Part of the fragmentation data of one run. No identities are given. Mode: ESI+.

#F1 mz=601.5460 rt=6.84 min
51.0215	16
81.0691	18
121.0681	25
177.1252	100
207.1042	17
245.2280	17
262.2527	19
263.1711	29
263.2451	23
265.2554	45
266.2605	15
280.2660	16
320.2453	17
323.2733	17
339.2975	14
342.3041	32
405.3690	15
509.4712	16
545.4986	38
546.5016	23
582.4584	33
583.4908	15

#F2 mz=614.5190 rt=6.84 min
107.0869	41
132.0857	45
133.0887	49
163.1543	36
199.1455	44
204.1752	43
241.1941	62
242.1949	50
259.2009	63
277.2135	51
279.2247	50
287.2342	40
291.2677	52
379.2892	76
415.2444	38
418.0288	41
457.3835	63
519.2032	39
557.4797	41
595.4833	93
596.4548	100
599.5092	37

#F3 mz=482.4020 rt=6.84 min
85.1043	4
89.0609	70
90.0644	5
117.0908	4
133.0856	100
133.1408	2
134.0890	9
151.0965	6
175.1047	3
177.1114	30
195.1242	7
221.1398	5
221.1560	3
239.1444	7
241.1454	3
247.1152	2
283.1753	81
284.1822	7
310.1036	2
421.3590	3
422.7729	2
429.2393	3

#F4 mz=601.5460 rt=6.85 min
81.0755	61
92.0603	26
149.1262	39
165.1546	50
177.1220	48
177.1352	50
189.1421	39
208.1078	55
263.2369	30
290.2569	34
317.2370	92
319.2539	45
319.2972	27
485.4396	31
520.3526	26
527.4738	75
527.4920	27
528.5031	45
545.4891	66
546.5103	100
553.5401	33
565.4605	43

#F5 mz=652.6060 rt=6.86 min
95.0870	9
109.1027	8
133.1059	11
175.1505	12
245.2234	15
262.2538	23
263.2392	10
265.2499	10
280.2705	12
337.2740	28
339.2881	100
340.2914	23
353.3086	11
355.2816	8
369.3005	22
493.3842	18
618.5779	15
619.5265	31
620.5305	24
621.5305	12
636.5911	68
637.5902	16

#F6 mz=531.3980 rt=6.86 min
89.0626	64
121.1075	100
207.1198	56
359.3153	54
371.2247	34
406.7748	48
438.3612	58
493.2392	70
515.2730	56

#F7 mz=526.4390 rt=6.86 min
69.0330	40
89.0588	63
102.1325	39
121.1057	8
131.0878	8
133.0863	100
134.0904	14
189.1305	17
221.1417	42
257.2204	14
289.1791	13
327.1987	40
369.2255	10
374.1507	13
383.2009	8
404.1296	18
435.2808	40
445.1567	10
485.5296	10
511.3620	15
524.6140	41
526.4382	8

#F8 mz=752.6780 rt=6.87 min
83.0889	2
163.0359	2
233.2242	2
245.2252	2
250.2513	6
262.2542	100
263.2566	16
264.2617	2
280.2631	8
310.3073	2
328.3196	4
473.1669	4
560.5346	3
560.5566	2
561.5361	5
572.5363	42
573.5413	21
574.5490	16
575.5556	4
590.5464	10
591.5568	3
641.4673	2

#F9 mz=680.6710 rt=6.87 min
147.1165	2
161.1336	3
245.2219	3
246.2323	2
250.2503	3
262.2498	10
263.2368	5
280.2607	16
298.2755	4
299.2811	2
407.3374	2
429.1921	2
476.4081	2
626.5572	3
626.5855	8
628.6103	6
644.6017	18
645.5938	6
662.6075	100
663.6155	38
664.5912	2
664.6234	12

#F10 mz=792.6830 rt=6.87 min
160.1246	59
181.0567	65
187.1524	39
217.1189	45
279.2236	67
284.8554	47
337.2537	43
379.2921	45
403.3356	53
449.3619	59
482.3161	100
491.3716	69
531.4034	51
546.4910	55
613.5849	57
614.5622	61
616.4902	88
709.5405	98
736.6124	49
773.6051	45
778.2639	45
790.5821	55

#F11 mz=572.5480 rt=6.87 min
89.0569	7
95.0850	5
108.0856	4
133.0998	6
133.1103	4
137.1312	4
145.1053	4
155.0900	4
163.1454	8
169.1039	5
243.3034	12
245.2261	5
262.2233	5
262.2529	79
263.2562	11
299.2304	6
311.1109	3
313.2754	15
313.3008	7
317.2453	13
554.4285	3
572.5438	100

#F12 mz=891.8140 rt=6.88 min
79.0596	49
135.1172	69
161.1264	74
245.1850	56
313.2806	63
437.3488	72
453.1789	46
507.3848	49
595.4290	81
595.4783	40
597.4391	58
597.4741	100
598.4610	47
610.4830	44
611.4362	49
611.4644	43
613.4872	46
779.6238	88
795.8966	79
805.8403	64
873.6934	86
875.7309	47

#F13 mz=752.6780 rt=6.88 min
121.1006	2
233.2287	3
245.2255	6
250.2492	4
250.2627	2
262.2534	100
263.2579	12
264.2601	2
280.2616	7
310.3139	4
328.3181	3
442.3086	2
443.3333	2
544.5284	3
560.5404	6
561.5165	2
572.5375	48
573.5413	18
574.5500	14
575.5598	7
590.5538	11
591.5588	3

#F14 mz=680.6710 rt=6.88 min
81.0767	3
84.0857	2
109.1012	3
119.0853	3
245.2264	3
262.2519	20
263.2564	7
280.2666	20
281.2645	3
281.2771	3
298.2737	20
316.2891	3
364.3558	6
415.2653	4
424.3753	4
425.3916	4
644.5994	16
645.6124	3
662.6069	100
663.6082	39
664.6032	6
664.6248	6

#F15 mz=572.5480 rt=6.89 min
91.0498	7
107.0930	5
122.1035	4
173.1420	7
187.1473	4
219.1862	4
231.2094	6
245.2244	4
261.2241	14
262.2536	69
263.2538	11
299.2349	4
313.2814	10
317.2474	14
318.2451	7
319.2589	6
323.2933	5
328.1967	4
335.2612	7
416.3867	5
565.0130	4
572.5404	100

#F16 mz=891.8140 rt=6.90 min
243.2091	30
261.2129	39
336.1371	50
353.3367	31
575.4661	100
595.4242	35
595.4529	28
595.4824	38
597.5070	34
599.4935	53
600.4758	37
609.4368	43
611.4317	38
612.4686	56
613.4448	47
613.4885	29
693.5427	43
700.3945	45
725.8585	31
763.5746	38
775.5640	45
806.6234	58

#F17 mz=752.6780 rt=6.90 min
111.0857	2
119.0847	2
135.1170	3
145.0273	3
245.2312	6
246.2318	2
262.2531	100
263.2557	21
280.2645	7
328.3202	4
560.5353	7
561.5337	4
561.5537	5
572.5334	37
573.5429	20
574.5394	8
574.5616	13
575.5757	2
576.5617	3
590.5523	9
591.5413	3
591.5778	4

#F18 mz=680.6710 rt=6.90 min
147.1190	3
189.1687	3
217.1407	2
245.2243	6
262.2540	22
263.2409	5
280.2640	33
281.2668	5
282.2820	3
298.2712	14
319.3159	5
406.3697	3
424.3821	6
626.5825	3
644.5778	6
644.6036	14
645.5957	15
662.6070	100
663.6088	52
663.8633	3
664.6108	12
665.6507	3

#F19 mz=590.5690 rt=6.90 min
91.0547	5
95.0864	4
107.0818	5
121.1037	4
131.0867	4
233.2348	6
243.2088	6
250.2552	11
261.2166	6
262.2194	5
262.2517	100
263.2545	27
277.2214	7
280.2654	18
313.2799	31
314.2758	8
335.2607	17
336.2702	5
337.2519	4
572.5367	11
573.4780	14
573.5059	4

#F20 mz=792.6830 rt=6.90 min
199.1315	46
201.1653	32
202.0317	85
255.1665	58
266.2566	64
285.3491	51
385.0996	59
393.2537	39
409.3616	44
459.2145	44
465.3397	34
468.3735	47
477.3050	30
495.3666	36
510.3092	37
513.3513	41
574.5637	34
605.4336	100
669.4799	73
699.5596	81
774.4710	44
777.6158	46

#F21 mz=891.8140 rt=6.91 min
71.0507	54
159.1188	68
207.1297	57
225.1667	28
284.2455	36
304.2337	44
323.2851	32
335.2732	42
337.2683	37
351.2672	66
399.2917	35
538.4255	32
595.4135	47
595.4454	28
595.4862	100
599.4778	62
601.4758	62
614.5018	32
775.5620	40
807.4418	31
862.7173	56
874.6809	73

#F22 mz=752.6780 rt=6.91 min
119.0897	2
145.0279	2
163.0336	4
177.0558	2
245.2236	5
250.2458	3
262.2545	100
263.2587	21
280.2677	5
310.3076	3
328.3240	3
560.5443	6
561.5435	2
572.5378	41
573.5399	20
574.5538	25
575.5602	9
576.5648	2
590.5499	7
590.5775	3
591.5546	4
592.5700	2

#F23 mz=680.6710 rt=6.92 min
135.1186	2
245.2280	4
262.2521	19
263.2392	5
263.2575	6
280.2607	19
281.2644	2
298.2765	4
299.2815	4
316.2826	3
341.0257	3
424.3669	5
424.3838	2
626.5875	3
627.5880	4
644.5883	8
644.6108	9
645.6020	9
646.6102	2
662.6060	100
663.6068	44
664.6153	14

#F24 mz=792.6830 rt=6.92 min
139.1118	58
184.0697	42
262.2474	46
263.2705	38
293.2167	45
341.2997	28
393.2323	34
414.2388	100
420.3250	86
435.2866	43
492.3851	78
493.3786	45
509.2863	37
527.4034	29
529.3751	31
588.4862	28
615.4811	32
617.5154	32
663.3576	28
718.5999	34
758.5787	65
760.5976	57

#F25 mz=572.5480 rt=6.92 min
95.0849	4
97.1029	12
109.0679	6
119.0890	5
121.1030	9
157.0846	6
217.1935	4
243.2140	28
261.2226	4
262.2559	100
263.2583	9
281.2239	10
313.2654	14
317.2479	25
318.2502	6
318.2677	10
337.3102	5
400.1671	4
491.1348	5
504.9149	4
554.8235	9
572.5448	88

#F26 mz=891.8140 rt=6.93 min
109.0967	51
145.1007	35
239.1910	37
261.2264	43
262.2481	44
283.1640	37
297.2264	40
314.1148	38
328.2732	34
369.3166	50
459.2857	52
525.4102	42
561.3628	39
593.4467	100
595.4374	41
611.4781	33
613.4786	50
613.7316	40
709.5452	91
779.6387	34
873.6151	60
874.6417	38

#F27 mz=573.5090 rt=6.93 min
107.0840	14
107.1060	10
111.0768	9
133.0991	49
191.1872	8
235.1021	12
243.2072	26
245.2264	9
259.2103	12
261.2197	59
262.2184	14
262.2525	100
263.2591	16
264.2635	8
313.2798	29
314.2750	30
317.2475	33
380.8907	8
407.3237	14
431.1468	11
447.2881	18
536.3671	8

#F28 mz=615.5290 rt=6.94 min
73.0667	56
91.0575	40
107.0882	40
109.1022	29
119.0896	50
123.1151	33
133.1002	33
158.1129	37
169.1219	45
177.1252	50
231.2060	29
245.2242	76
277.2202	35
280.2559	27
345.3646	29
355.2883	31
389.2778	100
467.3905	35
475.3810	52
509.4745	54
543.4938	34
561.4902	28

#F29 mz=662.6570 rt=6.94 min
73.0497	21
91.0520	15
136.1112	16
166.0809	17
234.2350	35
262.2492	89
263.2569	26
280.2491	100
280.2721	88
283.0724	29
298.2783	38
328.2889	23
424.3708	18
436.3800	17
483.3068	21
495.2777	18
565.3615	18
615.5994	22
626.5773	63
644.5997	98
645.4686	33
645.5884	34

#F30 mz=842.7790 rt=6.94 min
262.2545	12
263.2362	10
263.2588	4
280.2682	13
281.2646	3
298.2740	8
316.2898	5
424.3732	9
438.3912	3
626.5830	12
644.6025	16
645.5961	6
646.6137	9
648.4391	3
662.6095	100
663.6096	48
664.6188	16
665.6137	4
677.4932	3
680.6163	23
681.6219	9
825.6418	5

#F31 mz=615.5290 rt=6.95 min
93.0705	100
123.1156	51
133.1015	71
161.1335	73
163.1467	75
164.1458	52
177.1650	53
189.1617	60
199.0357	75
263.2322	55
305.2902	53
337.2733	70
340.2595	66
350.2792	82
355.2777	48
391.3692	53
435.2193	87
463.3718	75
541.4618	78
558.4428	55
599.5005	88
600.5531	48

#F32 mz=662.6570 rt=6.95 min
86.0614	7
109.1022	21
167.0659	6
177.1105	7
262.2527	21
263.2304	11
263.2540	19
280.2634	100
281.2710	6
298.2664	7
321.2661	14
406.3670	9
424.3689	7
613.4739	9
621.4866	11
626.5881	21
629.4532	10
644.5957	54
645.5992	20
646.5991	8
647.4591	14
650.7577	6

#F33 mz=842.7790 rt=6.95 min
91.0473	3
169.1640	3
219.0711	3
262.2532	12
263.2491	7
263.2643	3
280.2621	9
280.2812	8
298.2752	4
424.3823	9
626.5909	3
644.5964	20
645.5979	7
646.5947	7
662.5566	4
662.6074	100
663.6135	47
664.6158	12
680.6178	24
681.6111	8
681.6342	6
682.6315	2

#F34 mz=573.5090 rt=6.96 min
111.0854	8
121.0986	18
135.1112	19
173.1388	10
187.1594	11
201.1703	10
211.1422	9
233.2320	10
243.2114	18
261.2135	15
261.2301	11
262.2534	100
263.2392	9
277.2021	17
277.3336	8
313.2770	50
317.2425	32
317.2609	16
318.2564	8
319.2673	9
539.4316	13
539.4564	26

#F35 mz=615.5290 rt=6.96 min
109.1028	56
120.0867	27
121.1024	60
135.1147	31
149.1004	30
153.1321	31
165.1303	26
165.1648	29
169.1225	28
179.1462	24
259.2156	100
262.2311	27
271.2317	25
277.2092	29
291.1906	25
391.2818	34
502.3306	34
533.2862	88
558.4615	26
597.4797	51
599.5055	70
600.4984	57

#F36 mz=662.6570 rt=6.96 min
89.0588	13
91.0566	9
95.0531	13
107.0903	10
109.1283	10
138.0984	13
146.1084	11
161.1288	14
262.2512	100
263.2451	47
263.2685	9
264.2710	9
280.2690	14
298.2658	23
298.2781	23
417.9401	11
436.3731	9
465.3745	15
620.4218	11
626.5799	14
644.5935	79
645.5991	57

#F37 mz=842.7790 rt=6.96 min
151.1512	2
245.2247	2
262.2552	11
263.2367	2
263.2500	6
279.2394	2
280.2664	13
281.2647	2
298.2719	2
614.5887	2
626.5798	3
627.5963	5
644.5981	9
645.5950	3
645.6193	4
662.6078	100
662.7784	3
663.6107	53
664.6160	11
680.6174	22
681.6274	13
824.6531	2

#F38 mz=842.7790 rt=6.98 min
126.1026	1
154.1615	2
163.1517	1
262.2529	6
263.2397	4
280.2632	14
280.2776	5
298.2754	4
424.3908	2
565.3528	2
626.5966	3
643.4141	2
644.5942	13
645.5988	3
645.6572	1
647.3990	3
662.6055	100
663.6085	46
664.6171	9
665.6160	3
680.6210	13
681.6130	14

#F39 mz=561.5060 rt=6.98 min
79.0576	21
81.0723	34
95.0888	12
96.0863	11
107.0883	23
108.0887	23
145.1059	21
149.1307	27
161.0606	11
175.8596	11
177.1613	11
182.1046	11
223.1498	18
244.2120	14
279.2325	100
279.8205	16
389.8602	44
417.3555	21
431.3856	12
487.3911	16
517.4909	16
527.4639	16

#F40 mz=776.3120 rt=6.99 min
73.0504	6
207.0314	8
223.0639	9
267.0011	20
267.9888	4
269.0006	6
281.0531	49
282.0487	14
282.0620	5
283.0470	6
341.0180	50
342.0226	12
343.0033	4
343.0222	5
344.0152	5
355.0702	100
356.0728	34
357.0704	15
371.1070	6
372.0968	4
429.0910	32
430.0900	7

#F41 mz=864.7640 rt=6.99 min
107.0535	83
133.0903	50
141.1315	52
213.1739	52
321.2711	48
350.2551	63
351.2620	57
380.1595	76
406.3217	50
490.9518	61
519.3568	48
519.4070	96
520.5588	50
536.3654	67
567.3596	98
586.4009	100
595.4807	54
597.4763	74
635.5663	74
719.3862	74
796.5721	59
847.5994	83

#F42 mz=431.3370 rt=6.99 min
83.0901	7
123.0818	6
133.0857	6
149.0591	5
163.0736	6
167.0715	100
168.0780	8
179.0747	6
179.1066	12
181.0780	10
181.0934	8
187.1165	6
189.0948	7
193.0802	6
193.0926	9
203.1033	6
207.1031	12
217.1256	14
250.1661	7
277.1819	6
301.2599	6
413.3474	14

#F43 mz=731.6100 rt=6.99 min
89.0560	18
121.0965	19
133.0890	26
155.0703	30
171.0756	22
217.1530	54
219.1316	20
265.0799	20
281.1071	42
283.1528	25
307.2493	20
353.2714	90
371.2237	17
439.3302	22
451.3033	35
453.1688	21
464.2299	70
475.3387	33
621.2104	24
671.5167	80
672.5189	100
672.5430	62

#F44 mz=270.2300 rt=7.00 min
71.0859	22
107.0624	7
134.0965	3
158.1538	100
189.0191	5
211.1503	4
214.2097	4
228.2333	6

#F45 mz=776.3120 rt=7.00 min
73.0465	6
207.0312	10
223.0637	10
266.9976	42
267.9895	4
268.0037	6
268.9910	4
281.0520	52
282.0549	19
283.0524	4
341.0170	43
342.0160	16
343.0123	5
355.0712	100
356.0687	25
357.0677	16
357.2013	5
371.0981	9
372.0988	5
429.0858	25
430.0806	5
432.0944	4

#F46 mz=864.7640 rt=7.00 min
145.0916	29
171.1035	35
209.1589	52
241.1942	40
261.2215	32
281.1790	42
334.1121	44
365.2178	32
409.3450	34
493.3983	100
497.4402	34
535.4177	41
557.4302	29
565.4460	48
576.5090	42
622.4441	29
683.4154	60
721.8278	33
731.5050	28
753.6249	66
849.6943	55

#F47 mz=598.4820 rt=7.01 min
81.0688	52
83.0818	89
121.1017	58
133.0856	46
133.0985	50
145.1057	92
147.1221	95
166.1689	32
177.1104	34
181.1629	32
205.1109	32
231.2165	54
265.2480	49
317.2628	40
338.2852	47
339.2883	54
415.2385	40
477.3864	44
544.4706	43
545.4988	100
581.4097	37
596.4843	29

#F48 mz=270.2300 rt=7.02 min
71.0895	40
158.1542	100
159.1557	9
217.1181	6
227.1666	5
228.2375	11

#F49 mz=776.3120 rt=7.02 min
73.0463	8
149.0473	6
207.0312	13
223.0638	8
266.9976	22
267.9987	5
281.0497	30
282.0530	7
283.0437	5
341.0163	53
342.0166	15
343.0219	6
355.0706	100
356.0706	31
357.0697	15
358.0608	3
371.1030	10
415.0400	4
429.0877	14
430.0884	8
431.0844	5
445.1230	5

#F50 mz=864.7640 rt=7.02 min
55.0551	32
228.1310	38
365.3254	47
401.2989	32
427.3531	34
443.3572	40
445.2394	32
501.3721	27
525.1835	31
582.3037	28
595.4615	55
595.4933	34
597.4711	28
609.4415	54
611.4624	100
655.4954	35
753.5975	74
805.8338	29
847.7536	37

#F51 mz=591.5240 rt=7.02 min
79.0550	17
121.1045	19
135.1157	22
161.0522	21
243.2124	21
245.2247	14
246.2234	23
251.2464	14
261.2223	71
277.2191	20
280.2718	15
281.2669	20
297.2338	38
310.9720	16
313.2750	100
314.2736	37
317.2273	14
335.2609	30
546.3357	20
573.4913	26
574.4871	25
589.4244	26

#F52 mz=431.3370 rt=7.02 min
137.0614	6
139.0748	6
151.0764	7
152.0788	7
163.0778	7
167.0705	100
168.0775	8
179.1071	5
181.0894	5
185.0978	5
189.0934	10
193.0841	15
195.1071	4
203.1046	5
207.0990	19
217.1285	7
219.1366	4
221.1209	8
232.1397	7
235.1355	6
403.3513	11
413.3496	11

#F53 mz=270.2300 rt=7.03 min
158.1475	13
158.1595	42
175.1435	19
189.1697	19
213.1612	17
225.1405	12
230.1358	100

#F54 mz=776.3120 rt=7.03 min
73.0485	10
147.0681	3
207.0333	11
223.0660	8
267.0024	38
267.9978	8
281.0505	44
282.0540	14
283.0455	7
341.0191	47
342.0215	23
343.0194	5
355.0700	100
356.0703	35
357.0718	22
357.1685	3
358.0587	4
371.1014	5
415.0456	6
429.0887	26
430.0914	5
445.1232	5

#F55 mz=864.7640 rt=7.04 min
187.1471	24
453.3369	29
537.4268	55
555.4759	27
585.3552	33
587.4674	33
589.4884	28
609.4485	44
611.4525	100
713.6156	28
714.7808	24
730.1693	29
753.5903	27
847.6763	45
849.6165	24

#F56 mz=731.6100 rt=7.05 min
145.1057	20
155.1088	27
201.1721	17
247.2160	22
253.1613	20
265.0792	19
296.2278	18
332.2428	17
353.2606	46
358.0630	32
451.3010	100
453.3636	23
474.3676	75
475.3547	24
562.8397	19
591.4932	30
594.5346	18
601.3743	21
618.5270	20
664.1376	17
671.5146	85
671.5356	71

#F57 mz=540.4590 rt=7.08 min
87.0437	2
89.0610	65
90.0674	5
102.1312	3
133.0851	100
140.0743	2
151.0916	2
177.1157	16
195.1194	4
195.1274	2
239.0997	3
239.1500	10
240.1500	10
283.1725	12
283.1915	2
327.2047	64
328.2046	9
355.1868	2
469.3688	4
495.4562	5
498.2926	2
523.4408	3

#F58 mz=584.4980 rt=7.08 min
83.0828	7
89.0586	89
109.0600	10
133.0872	100
151.0985	12
170.1579	9
177.1136	74
178.1146	8
195.1232	18
221.1421	17
265.0760	10
275.2099	8
283.1773	32
305.2416	7
327.1974	12
328.2009	7
371.2245	78
372.2301	22
471.3137	7
527.3734	12
529.3664	20
584.4952	16

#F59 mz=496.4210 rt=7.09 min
88.0467	3
89.0593	72
133.0885	100
133.1520	10
134.0891	3
145.1022	3
177.1116	49
187.0357	7
195.1271	17
231.0664	4
265.0824	2
283.1709	64
284.1785	15
284.1940	5
285.1812	2
383.1337	2
412.7380	3
433.2153	3
435.1769	4
454.3314	13
454.3488	22
455.3342	9

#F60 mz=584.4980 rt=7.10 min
89.0620	100
90.0640	8
111.0454	5
133.0834	25
133.0926	26
175.1517	5
177.1100	25
178.1147	14
221.1492	4
239.1422	8
265.0696	8
283.1792	10
308.2918	5
326.2957	4
331.2189	5
371.2242	61
471.3071	6
487.4314	5
527.3651	16
528.3713	35
528.4243	7
550.4626	5

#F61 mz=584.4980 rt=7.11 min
71.0825	6
87.0471	6
89.0618	72
133.0830	66
177.1125	36
177.1243	7
177.1662	5
221.1418	13
247.0492	6
265.1625	11
308.2988	11
309.1057	5
327.1919	8
327.2079	8
371.2284	100
371.2670	10
372.2139	11
372.2361	25
425.3241	9
430.3649	8
527.3429	8
530.3842	18

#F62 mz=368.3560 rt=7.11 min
95.0904	100
130.1592	65
137.0902	44
187.1481	85
261.2605	41
267.0022	70
312.3224	45
312.3397	51
322.3152	55
327.2026	46

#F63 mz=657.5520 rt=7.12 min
89.0601	59
134.0924	30
265.1673	44
281.2617	33
298.2767	63
344.1711	30
363.3036	43
374.2321	51
375.2473	49
379.2231	30
415.2404	70
438.2873	47
453.3179	37
459.2751	100
602.5634	43
619.4239	45
620.5902	56
638.6261	44
639.5977	40
641.5048	43

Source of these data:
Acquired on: Xevo TQ MS
Study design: Pure cultures of the hyperparasitic fungus Lecanicillium psalliotae were grown on different solid substrates (oats, brown rice, white rice, coffee) to compare their metabolite profiles. Runs include blanks and a pooled QC.
Run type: blank
Dataset: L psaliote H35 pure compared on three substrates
